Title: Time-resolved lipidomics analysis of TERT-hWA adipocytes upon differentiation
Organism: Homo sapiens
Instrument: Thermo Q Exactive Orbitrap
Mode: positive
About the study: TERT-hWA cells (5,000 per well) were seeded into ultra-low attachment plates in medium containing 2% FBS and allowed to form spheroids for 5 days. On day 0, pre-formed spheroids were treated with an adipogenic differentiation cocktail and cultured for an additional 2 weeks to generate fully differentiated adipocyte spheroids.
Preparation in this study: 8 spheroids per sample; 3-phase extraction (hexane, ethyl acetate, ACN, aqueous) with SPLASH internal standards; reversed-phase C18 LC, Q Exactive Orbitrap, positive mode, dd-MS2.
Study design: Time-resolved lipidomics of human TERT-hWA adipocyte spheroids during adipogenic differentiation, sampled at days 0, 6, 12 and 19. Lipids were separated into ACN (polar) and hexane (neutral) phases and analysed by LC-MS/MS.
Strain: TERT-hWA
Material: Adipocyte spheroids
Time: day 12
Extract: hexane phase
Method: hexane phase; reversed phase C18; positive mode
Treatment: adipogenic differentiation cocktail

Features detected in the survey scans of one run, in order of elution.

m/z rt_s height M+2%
393.2982 1938 2.5e5 -
614.8195 1938 1.5e5 -
274.8817 1938 1.3e5 -
286.9076 1938 1.1e5 -
391.1078 1938 8.2e4 -
352.9831 1938 7.3e4 -
670.8384 1938 6.8e4 -
568.3252 1938 5.1e4 -
470.8127 1941 8.0e4 -
385.2354 1941 7.7e4 -
631.8102 1941 5.3e4 -
281.2110 1941 5.2e4 -
507.8603 1941 5.1e4 -
316.2121 1941 5.0e4 -
483.8660 1941 4.7e4 -
386.2823 1941 4.2e4 -
257.2115 1941 4.1e4 -
481.2849 1944 1.0e5 -
751.5633 1944 5.6e4 -
504.3482 1944 4.0e4 -
412.8538 1946 1.8e5 -
466.8757 1946 1.5e5 -
616.8164 1946 1.0e5 -
425.9070 1946 7.4e4 -
325.1993 1946 5.8e4 -
437.8759 1949 1.9e5 -
505.8639 1949 1.5e5 -
349.0605 1949 1.2e5 -
573.8508 1949 1.2e5 -
388.2549 1949 7.3e4 -
293.1364 1949 5.3e4 -
297.2792 1949 4.8e4 -
384.3476 1949 4.8e4 -
272.9418 1952 3.8e5 -
429.2409 1952 2.9e5 -
281.1736 1952 1.6e5 -
587.5494 1952 1.5e5 -
641.8386 1952 9.4e4 -
709.8260 1952 8.4e4 -
818.7816 1952 7.0e4 -
738.8261 1952 6.0e4 -
281.1364 1952 5.8e4 -
258.1705 1952 5.6e4 -
485.3598 1952 5.5e4 -
806.8135 1952 4.9e4 -
408.9169 1954 3.8e5 -
476.9046 1954 3.6e5 -
447.9048 1954 3.5e5 -
379.9171 1954 3.3e5 -
284.9105 1954 3.1e5 -
515.8927 1954 2.9e5 -
422.8824 1954 2.8e5 -
354.8949 1954 2.8e5 -
490.8701 1954 2.7e5 -
583.8798 1954 2.4e5 -
311.9295 1954 2.1e5 -
365.1058 1954 2.0e5 -
277.9106 1954 1.6e5 -
559.5184 1954 1.2e5 -
332.3315 1954 8.6e4 -
311.2564 1954 8.5e4 -
304.3003 1954 8.0e4 -
414.1838 1954 6.0e4 -
356.3892 1954 5.9e4 -
520.3342 1954 4.7e4 -
291.9625 1954 4.1e4 -
299.1106 1957 4.0e5 -
760.8232 1957 3.9e5 -
600.8832 1957 3.7e5 -
544.8922 1957 3.2e5 -
799.8313 1957 3.0e5 -
828.8103 1957 3.0e5 -
259.1520 1957 2.9e5 -
896.7974 1957 2.7e5 -
697.8502 1957 2.5e5 -
612.8795 1957 2.5e5 -
833.8253 1957 2.4e5 -
765.8377 1957 2.4e5 -
284.3315 1957 2.4e5 -
663.8560 1957 2.3e5 -
731.8439 1957 2.3e5 -
257.1362 1957 2.3e5 -
270.9780 1957 2.2e5 -
901.8115 1957 2.0e5 -
558.8578 1957 2.0e5 -
935.8063 1957 1.9e5 -
680.8671 1957 1.8e5 -
651.8677 1957 1.8e5 -
964.7851 1957 1.8e5 -
748.8548 1957 1.8e5 -
694.8325 1957 1.8e5 -
867.8186 1957 1.7e5 -
315.1783 1957 1.7e5 -
401.2624 1957 1.7e5 -
719.8554 1957 1.6e5 -
423.2756 1957 1.5e5 -
413.8855 1957 1.5e5 -
855.8281 1957 1.3e5 -
481.8733 1957 1.3e5 -
345.8979 1957 1.2e5 -
